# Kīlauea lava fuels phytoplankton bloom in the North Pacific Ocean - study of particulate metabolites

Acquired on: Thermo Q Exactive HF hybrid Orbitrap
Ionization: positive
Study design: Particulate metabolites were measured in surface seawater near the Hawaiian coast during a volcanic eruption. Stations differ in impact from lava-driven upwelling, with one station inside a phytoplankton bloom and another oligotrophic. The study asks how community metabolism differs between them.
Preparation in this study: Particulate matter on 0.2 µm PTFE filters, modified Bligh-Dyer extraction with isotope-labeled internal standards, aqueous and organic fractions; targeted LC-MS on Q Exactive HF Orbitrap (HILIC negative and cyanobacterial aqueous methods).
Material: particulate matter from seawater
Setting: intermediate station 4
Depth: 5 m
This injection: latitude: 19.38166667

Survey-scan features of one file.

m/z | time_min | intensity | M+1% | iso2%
102.0917 | 9.95 | 7.2e4 | - | -
277.1798 | 9.98 | 8.5e4 | - | -
295.1904 | 9.98 | 6.8e4 | - | -
102.0916 | 9.98 | 8.9e4 | - | -
167.5484 | 9.99 | 6.0e4 | - | -
131.0351 | 10.00 | 3.6e4 | - | -
112.0374 | 10.01 | 3.9e4 | - | -
274.0354 | 10.01 | 3.5e4 | - | -
183.9883 | 10.02 | 3.7e4 | - | -
315.1955 | 10.03 | 7.3e4 | - | -
111.5220 | 10.03 | 3.8e4 | - | -
302.3053 | 10.04 | 2.5e5 | 22 | -
102.0917 | 10.04 | 8.4e4 | - | -
102.0423 | 10.05 | 4.9e4 | - | -
156.9906 | 10.05 | 1.5e5 | - | -
111.0205 | 10.06 | 4.6e5 | - | -
102.0258 | 10.06 | 5.0e4 | - | -
107.0495 | 10.06 | 3.5e4 | - | -
188.5633 | 10.07 | 1.6e5 | - | -
209.0767 | 10.07 | 8.0e4 | - | -
332.2029 | 10.07 | 3.5e4 | - | -
190.0498 | 10.08 | 1.2e5 | - | -
121.0286 | 10.08 | 3.5e4 | - | -
123.0405 | 10.08 | 7.8e5 | - | -
149.0233 | 10.08 | 7.4e5 | 9 | -
113.9639 | 10.08 | 2.8e5 | - | -
279.1591 | 10.08 | 2.8e5 | 20 | -
167.0337 | 10.08 | 6.2e4 | - | -
156.9906 | 10.10 | 1.4e5 | - | -
222.6268 | 10.10 | 5.9e4 | - | -
102.0916 | 10.11 | 8.3e4 | - | -
334.8716 | 10.11 | 3.8e4 | - | -
314.2688 | 10.11 | 3.6e4 | - | -
123.0405 | 10.11 | 7.7e5 | - | -
269.2111 | 10.11 | 6.4e5 | 15 | -
155.1066 | 10.11 | 2.2e5 | - | -
223.2056 | 10.11 | 1.6e5 | 17 | -
291.1928 | 10.11 | 5.1e4 | - | -
215.6224 | 10.11 | 4.5e4 | - | -
225.0294 | 10.12 | 2.3e5 | - | -
251.2005 | 10.12 | 1.2e5 | - | -
197.0202 | 10.12 | 5.8e4 | - | -
188.5633 | 10.13 | 1.6e5 | - | -
183.9883 | 10.13 | 3.8e4 | - | -
111.0207 | 10.14 | 4.1e5 | - | -
102.0916 | 10.15 | 8.4e4 | - | -
114.0174 | 10.15 | 3.9e4 | - | -
124.0413 | 10.16 | 1.1e5 | - | -
188.5633 | 10.16 | 1.4e5 | - | -
209.0767 | 10.17 | 8.0e4 | - | -
288.9388 | 10.17 | 6.4e4 | - | -
183.9884 | 10.18 | 3.5e4 | - | -
259.2825 | 10.18 | 3.5e4 | - | -
141.9835 | 10.19 | 3.7e4 | - | -
111.0205 | 10.20 | 3.9e5 | - | -
258.2792 | 10.20 | 2.1e5 | - | -
194.0215 | 10.20 | 6.6e4 | - | -
342.1915 | 10.20 | 3.6e4 | - | -
209.0766 | 10.20 | 6.5e4 | - | -
188.5634 | 10.21 | 1.5e5 | - | -
325.2373 | 10.21 | 1.8e5 | 24 | -
307.2267 | 10.21 | 8.4e4 | - | -
102.0916 | 10.21 | 8.1e4 | - | -
156.9906 | 10.22 | 1.5e5 | - | -
319.9367 | 10.22 | 4.7e4 | - | -
94.5461 | 10.23 | 1.8e5 | - | -
111.0205 | 10.24 | 4.2e5 | - | -
102.0917 | 10.24 | 8.1e4 | - | -
219.6068 | 10.24 | 5.5e4 | - | -
259.1692 | 10.25 | 9.1e4 | - | -
258.2427 | 10.25 | 6.2e4 | - | -
221.1172 | 10.25 | 3.3e5 | 14 | -
147.0440 | 10.25 | 1.8e5 | 10 | -
165.0547 | 10.25 | 9.1e4 | - | -
240.1201 | 10.25 | 4.8e4 | - | -
336.8687 | 10.25 | 3.7e4 | - | -
119.0494 | 10.25 | 3.6e4 | - | -
203.1067 | 10.26 | 6.3e4 | - | -
180.0218 | 10.26 | 4.0e4 | - | -
156.9906 | 10.26 | 1.5e5 | - | -
188.5634 | 10.27 | 1.8e5 | - | -
102.0258 | 10.27 | 5.3e4 | - | -
222.6271 | 10.28 | 5.5e4 | - | -
101.7688 | 10.28 | 3.5e4 | - | -
111.0205 | 10.29 | 4.2e5 | - | -
102.0916 | 10.29 | 8.9e4 | - | -
399.2507 | 10.30 | 8.8e4 | - | -
188.5634 | 10.30 | 1.7e5 | - | -
138.9954 | 10.30 | 1.0e5 | - | -
209.0767 | 10.31 | 8.1e4 | - | -
111.5221 | 10.31 | 4.2e4 | - | -
95.0496 | 10.32 | 1.3e5 | - | -
305.2685 | 10.32 | 5.6e4 | - | -
322.2952 | 10.32 | 5.1e4 | - | -
327.2505 | 10.32 | 4.4e4 | - | -
261.2424 | 10.32 | 5.0e4 | - | -
102.0917 | 10.35 | 8.6e4 | - | -
163.0753 | 10.35 | 8.3e4 | - | -
129.0404 | 10.35 | 5.1e4 | - | -
102.0433 | 10.35 | 3.8e4 | - | -
